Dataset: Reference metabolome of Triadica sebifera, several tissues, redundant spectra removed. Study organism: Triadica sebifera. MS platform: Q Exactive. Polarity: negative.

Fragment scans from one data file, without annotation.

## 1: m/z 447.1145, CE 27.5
{59.012: 28, 71.012: 14, 89.023: 15, 101.023: 9, 125.024: 35, 139.003: 9, 168.005: 18, 169.013: 49, 211.024: 74, 271.046: 74, 284.033: 25, 285.040: 16, 295.104: 46, 447.114: 100}

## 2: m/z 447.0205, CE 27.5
{59.013: 100, 71.013: 13, 89.023: 10, 101.023: 7, 113.023: 7, 125.023: 8, 169.013: 9, 199.097: 6, 217.014: 14, 245.009: 15, 247.025: 6, 273.004: 53, 419.026: 27, 447.019: 12}

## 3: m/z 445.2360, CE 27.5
{59.013: 2, 78.958: 7, 110.984: 5, 167.011: 2, 185.021: 4, 277.217: 100, 278.221: 10, 445.237: 3}

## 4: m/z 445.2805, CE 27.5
{59.012: 100, 71.013: 4, 89.023: 2, 96.959: 11, 209.118: 5, 229.754: 2, 293.212: 26, 311.223: 37, 347.223: 5, 373.275: 4}

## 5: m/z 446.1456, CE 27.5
{59.013: 53, 71.013: 52, 73.028: 13, 85.028: 20, 99.007: 8, 101.023: 25, 113.023: 23, 125.023: 6, 161.045: 100, 205.035: 7, 227.035: 6, 247.991: 8, 255.029: 12, 284.032: 12}

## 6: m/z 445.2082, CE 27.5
{59.013: 100, 71.013: 17, 83.049: 2, 85.028: 4, 89.023: 27, 101.023: 9, 113.023: 8, 119.034: 10, 125.023: 3, 143.034: 3, 161.045: 3, 169.014: 3, 179.055: 11, 271.046: 3}

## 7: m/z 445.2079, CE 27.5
{59.013: 100, 71.013: 16, 83.049: 2, 89.023: 33, 101.023: 8, 113.023: 9, 119.034: 14, 131.034: 2, 143.034: 4, 161.044: 6, 179.055: 22}

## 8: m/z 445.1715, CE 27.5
{59.013: 100, 71.013: 8, 85.028: 4, 101.023: 4, 113.023: 4, 161.045: 4, 209.118: 2}

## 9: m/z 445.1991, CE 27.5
{59.013: 100, 78.958: 5, 149.000: 6, 205.159: 5, 209.118: 2, 355.168: 19, 356.171: 3, 385.179: 11, 445.199: 3}

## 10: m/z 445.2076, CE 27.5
{59.013: 100, 71.013: 18, 85.028: 8, 89.023: 11, 101.023: 10, 113.023: 7, 119.034: 4, 123.008: 6, 125.023: 8, 151.003: 4, 155.070: 6, 161.045: 5, 169.014: 12, 205.122: 4}

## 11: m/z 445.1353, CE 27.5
{59.013: 100, 71.013: 13, 89.023: 13, 101.023: 9, 107.013: 7, 123.008: 28, 125.023: 29, 139.003: 7, 140.011: 7, 151.003: 15, 168.005: 7, 169.013: 37, 403.125: 8, 445.131: 89}

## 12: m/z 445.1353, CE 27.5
{59.013: 98, 71.013: 27, 89.023: 40, 101.023: 21, 113.023: 15, 119.034: 17, 123.008: 18, 125.023: 28, 139.003: 10, 151.003: 12, 169.014: 28, 179.056: 11, 293.125: 26, 445.135: 100}

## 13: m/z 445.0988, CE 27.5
{59.012: 6, 71.013: 12, 73.028: 6, 101.023: 5, 107.013: 5, 123.008: 15, 125.023: 29, 131.034: 5, 139.003: 4, 151.003: 9, 169.013: 33, 211.023: 4, 313.058: 10, 445.098: 100}

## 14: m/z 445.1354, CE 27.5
{59.013: 53, 71.013: 23, 89.023: 25, 101.023: 16, 113.023: 10, 119.034: 10, 123.008: 15, 125.023: 26, 151.003: 10, 169.013: 35, 211.024: 28, 271.046: 36, 293.124: 16, 445.134: 100}

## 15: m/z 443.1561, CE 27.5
{59.013: 9, 71.013: 9, 107.013: 10, 123.008: 9, 125.023: 65, 151.003: 7, 169.013: 100, 241.034: 5, 271.047: 6, 295.025: 8, 313.057: 52, 327.015: 12, 399.072: 8, 443.156: 71}

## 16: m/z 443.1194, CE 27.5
{59.013: 9, 71.013: 6, 107.013: 5, 123.008: 9, 125.023: 31, 140.010: 5, 145.029: 6, 151.003: 5, 168.006: 12, 169.013: 41, 211.024: 51, 271.046: 100, 331.067: 12, 443.117: 35}

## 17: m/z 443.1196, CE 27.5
{59.013: 79, 71.013: 30, 101.023: 26, 123.008: 27, 125.023: 48, 168.006: 18, 169.013: 74, 190.998: 50, 206.022: 73, 211.024: 79, 221.045: 87, 271.046: 100, 383.181: 23, 443.118: 89}

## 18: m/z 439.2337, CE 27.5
{59.013: 100, 70.999: 3}

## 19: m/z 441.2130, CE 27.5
{59.013: 100, 71.013: 6, 85.028: 3, 101.023: 3, 113.023: 2, 135.081: 2, 160.089: 3, 161.044: 3, 169.013: 3, 177.128: 3, 189.128: 11, 201.128: 5, 219.139: 75, 220.142: 5}

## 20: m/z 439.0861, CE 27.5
{78.958: 49, 96.968: 100}

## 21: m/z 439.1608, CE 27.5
{59.013: 10, 71.013: 7, 89.023: 4, 101.023: 2, 132.021: 21, 133.029: 6, 134.036: 13, 149.060: 3, 160.016: 95, 161.020: 4, 175.039: 100, 176.043: 4, 193.050: 14, 439.161: 64}

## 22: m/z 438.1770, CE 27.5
{123.032: 10, 138.055: 100, 139.059: 3, 155.070: 8, 180.066: 3, 265.051: 2, 300.108: 3, 367.118: 4}

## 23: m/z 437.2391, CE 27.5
{55.018: 7, 59.013: 45, 71.013: 65, 73.028: 30, 83.013: 25, 85.028: 36, 89.023: 6, 99.008: 11, 101.023: 74, 113.023: 24, 161.045: 33, 291.181: 100, 292.185: 7, 437.239: 23}

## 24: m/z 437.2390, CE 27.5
{55.018: 9, 59.013: 47, 71.013: 72, 73.028: 38, 83.013: 17, 85.028: 37, 89.023: 14, 99.008: 16, 101.023: 73, 113.023: 23, 161.045: 27, 305.197: 100, 306.200: 8, 437.239: 76}

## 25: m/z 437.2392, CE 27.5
{55.018: 6, 59.013: 41, 71.013: 67, 73.028: 35, 83.013: 16, 85.028: 34, 89.023: 12, 99.008: 15, 101.023: 68, 113.023: 24, 161.045: 24, 305.197: 100, 306.200: 9, 437.239: 72}

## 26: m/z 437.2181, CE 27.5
{59.013: 100, 70.319: 5}

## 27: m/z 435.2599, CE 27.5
{59.013: 100, 71.012: 4, 85.028: 2, 101.023: 5, 125.023: 5, 161.045: 3, 169.014: 5, 283.064: 5, 359.070: 4, 375.239: 5}

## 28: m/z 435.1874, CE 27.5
{59.013: 25, 71.012: 17, 85.028: 7, 89.023: 10, 101.023: 9, 113.023: 7, 135.066: 7, 155.071: 100, 217.014: 8, 245.009: 12, 247.024: 9, 271.996: 12, 273.004: 31, 297.119: 18}

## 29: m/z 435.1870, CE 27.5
{59.013: 16, 71.013: 12, 89.023: 8, 96.959: 9, 101.023: 7, 109.065: 5, 111.080: 7, 113.023: 7, 155.070: 100, 169.013: 6, 247.026: 5, 271.995: 5, 273.004: 10, 297.120: 12}

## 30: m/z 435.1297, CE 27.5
{59.013: 20, 71.013: 10, 101.023: 6, 107.013: 9, 121.065: 36, 123.008: 17, 125.023: 45, 139.003: 4, 140.011: 4, 151.003: 12, 168.006: 4, 169.013: 56, 313.056: 14, 435.129: 100}

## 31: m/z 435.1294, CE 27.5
{59.013: 16, 61.987: 4, 71.012: 6, 107.013: 6, 123.008: 22, 125.023: 22, 139.003: 7, 140.011: 5, 151.003: 14, 168.006: 5, 169.013: 23, 211.024: 6, 271.046: 5, 435.130: 100}

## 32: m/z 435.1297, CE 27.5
{59.013: 5, 71.013: 7, 85.028: 4, 95.013: 3, 107.013: 5, 111.008: 4, 123.008: 25, 125.023: 21, 139.003: 7, 140.010: 6, 151.003: 15, 168.006: 5, 169.013: 27, 435.130: 100}

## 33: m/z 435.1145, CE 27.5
{59.013: 8, 71.012: 5, 101.023: 5, 107.013: 6, 123.008: 14, 125.023: 19, 139.003: 4, 151.003: 9, 168.006: 3, 169.014: 26, 211.025: 4, 271.046: 5, 313.057: 4, 435.114: 100}

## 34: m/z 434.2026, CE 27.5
{59.013: 100, 60.016: 17, 61.017: 20, 61.987: 81, 71.012: 16, 101.023: 10, 123.008: 25, 125.023: 24, 139.003: 8, 151.003: 15, 169.013: 31, 211.024: 7, 301.032: 7, 374.216: 12}

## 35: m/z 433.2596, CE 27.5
{59.013: 4, 65.038: 3, 69.033: 4, 78.958: 4, 93.070: 5, 99.080: 27, 127.075: 16, 137.060: 21, 145.086: 100, 146.089: 4, 155.071: 25, 167.107: 67, 168.111: 4, 283.155: 14}

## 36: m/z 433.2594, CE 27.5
{59.013: 2, 78.958: 22, 93.033: 2, 133.029: 19, 134.037: 2, 135.044: 8, 137.024: 2, 152.995: 30, 161.024: 100, 162.027: 5, 271.228: 9, 299.989: 3, 300.999: 2, 389.308: 3}

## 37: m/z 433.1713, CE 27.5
{59.013: 100, 71.013: 4, 89.023: 3, 125.023: 3, 161.023: 3, 169.014: 3, 181.049: 3, 196.073: 4, 211.097: 9, 214.998: 3, 217.014: 3, 263.020: 2, 286.984: 2, 405.047: 2}

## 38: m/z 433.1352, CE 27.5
{59.013: 6, 71.012: 6, 85.028: 4, 101.023: 4, 107.013: 5, 123.008: 18, 125.023: 22, 139.003: 5, 140.010: 4, 141.018: 4, 151.003: 13, 168.006: 4, 169.013: 29, 433.135: 100}

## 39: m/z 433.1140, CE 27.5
{59.013: 6, 109.028: 9, 137.023: 53, 163.003: 12, 164.011: 19, 165.018: 64, 178.998: 14, 180.005: 4, 206.993: 6, 208.001: 90, 209.008: 100, 210.012: 4, 299.992: 5, 433.116: 12}

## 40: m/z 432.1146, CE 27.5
{59.013: 6, 71.013: 3, 107.013: 3, 123.008: 4, 125.023: 23, 140.011: 3, 151.002: 3, 168.006: 11, 169.013: 30, 211.024: 46, 271.046: 100, 272.049: 7, 299.991: 6, 331.067: 14}

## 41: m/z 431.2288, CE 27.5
{59.013: 100, 71.013: 13, 85.028: 4, 89.023: 11, 101.023: 8, 113.023: 6, 119.034: 5, 123.008: 4, 125.024: 8, 151.002: 3, 161.045: 4, 169.013: 9, 300.999: 3, 371.208: 3}

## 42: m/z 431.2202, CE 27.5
{78.958: 61, 96.968: 7, 152.995: 100, 171.006: 4, 431.224: 3}

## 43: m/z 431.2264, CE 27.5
{59.013: 14, 71.013: 3, 93.000: 10, 96.959: 4, 149.096: 3, 163.112: 37, 208.110: 4, 337.217: 100, 338.222: 16, 359.297: 5, 370.215: 22, 371.215: 4, 391.285: 3, 431.224: 3}

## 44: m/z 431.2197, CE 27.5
{59.013: 6, 78.958: 77, 96.968: 5, 152.995: 100, 171.005: 3, 387.290: 3, 431.220: 8}

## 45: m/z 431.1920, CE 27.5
{59.013: 32, 71.013: 27, 85.028: 7, 89.023: 33, 101.023: 15, 113.023: 12, 119.034: 13, 123.008: 12, 125.023: 52, 168.005: 12, 169.013: 100, 179.055: 18, 211.025: 17, 271.047: 32}

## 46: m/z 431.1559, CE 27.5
{59.013: 6, 71.013: 5, 107.013: 6, 111.008: 5, 123.008: 22, 125.023: 25, 139.003: 7, 140.011: 7, 151.003: 14, 168.006: 9, 169.013: 32, 211.024: 13, 271.046: 19, 431.156: 100}

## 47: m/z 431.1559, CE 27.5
{59.013: 96, 71.013: 11, 107.013: 10, 123.008: 27, 125.023: 38, 138.019: 8, 139.003: 10, 151.002: 10, 169.013: 47, 209.081: 15, 211.024: 11, 271.045: 15, 301.000: 13, 431.159: 100}

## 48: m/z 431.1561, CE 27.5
{59.013: 100, 71.013: 23, 72.992: 7, 73.028: 13, 85.028: 11, 89.023: 14, 101.023: 26, 113.023: 7, 123.044: 52, 125.023: 9, 163.060: 19, 169.013: 10, 285.098: 19, 431.156: 77}

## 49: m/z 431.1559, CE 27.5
{59.013: 16, 71.013: 6, 107.013: 4, 123.008: 16, 125.023: 17, 139.003: 5, 140.011: 6, 151.003: 12, 168.005: 5, 169.014: 19, 268.001: 17, 269.009: 100, 270.013: 9, 431.155: 87}

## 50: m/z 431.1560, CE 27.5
{59.013: 100, 71.012: 3, 101.023: 2, 125.024: 5, 161.023: 4, 169.013: 5, 176.047: 3, 179.034: 6, 194.057: 6, 209.081: 16}

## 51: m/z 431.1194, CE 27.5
{59.013: 47, 71.013: 19, 89.023: 19, 101.023: 18, 113.024: 9, 119.034: 8, 123.008: 16, 125.023: 28, 168.006: 9, 169.013: 41, 211.024: 29, 271.046: 42, 279.109: 16, 431.118: 100}

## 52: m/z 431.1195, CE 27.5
{59.013: 30, 71.012: 16, 89.023: 14, 113.023: 9, 123.008: 13, 125.023: 25, 139.003: 10, 151.003: 11, 166.998: 10, 169.013: 40, 211.024: 10, 271.046: 11, 279.108: 18, 431.119: 100}

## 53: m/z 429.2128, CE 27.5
{59.013: 100, 71.013: 14, 85.028: 2, 89.023: 20, 101.023: 6, 113.023: 5, 119.034: 8, 179.055: 3, 223.133: 4, 267.124: 2}

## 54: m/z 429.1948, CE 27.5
{99.925: 5, 100.932: 2, 115.920: 100, 116.920: 6, 116.927: 5, 172.954: 6, 429.198: 4}

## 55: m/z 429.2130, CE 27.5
{59.013: 100, 71.013: 17, 85.028: 2, 89.023: 29, 101.023: 8, 113.023: 7, 119.034: 10, 161.045: 3, 179.055: 5, 223.133: 6, 267.124: 5}

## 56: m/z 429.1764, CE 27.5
{59.013: 100, 71.013: 53, 73.028: 42, 85.028: 20, 87.008: 17, 89.023: 37, 101.023: 65, 103.039: 29, 119.034: 17, 131.034: 14, 143.034: 17, 145.050: 8, 163.060: 50, 205.071: 34}

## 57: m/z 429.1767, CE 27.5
{59.013: 100, 71.013: 11, 87.008: 4, 89.023: 9, 101.023: 7, 161.096: 7, 187.113: 11, 223.133: 40, 255.028: 5, 267.124: 28, 300.999: 6, 309.135: 5, 339.145: 5, 369.155: 14}

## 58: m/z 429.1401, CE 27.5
{59.013: 25, 71.013: 25, 72.992: 63, 85.028: 9, 87.008: 11, 107.013: 9, 121.028: 11, 123.008: 20, 125.023: 41, 168.006: 13, 169.013: 49, 211.024: 36, 271.046: 58, 429.140: 100}

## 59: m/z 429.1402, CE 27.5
{59.012: 12, 71.013: 8, 107.013: 8, 123.008: 19, 125.023: 38, 139.003: 8, 140.011: 7, 151.003: 11, 168.006: 13, 169.013: 51, 211.024: 50, 271.046: 85, 331.067: 8, 429.140: 100}

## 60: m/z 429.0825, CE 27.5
{59.012: 8, 65.038: 2, 71.012: 1, 93.070: 14, 121.065: 28, 125.096: 1, 153.091: 34, 193.014: 1, 230.021: 1, 245.009: 2, 325.072: 2, 385.092: 2, 397.056: 1, 429.082: 100}
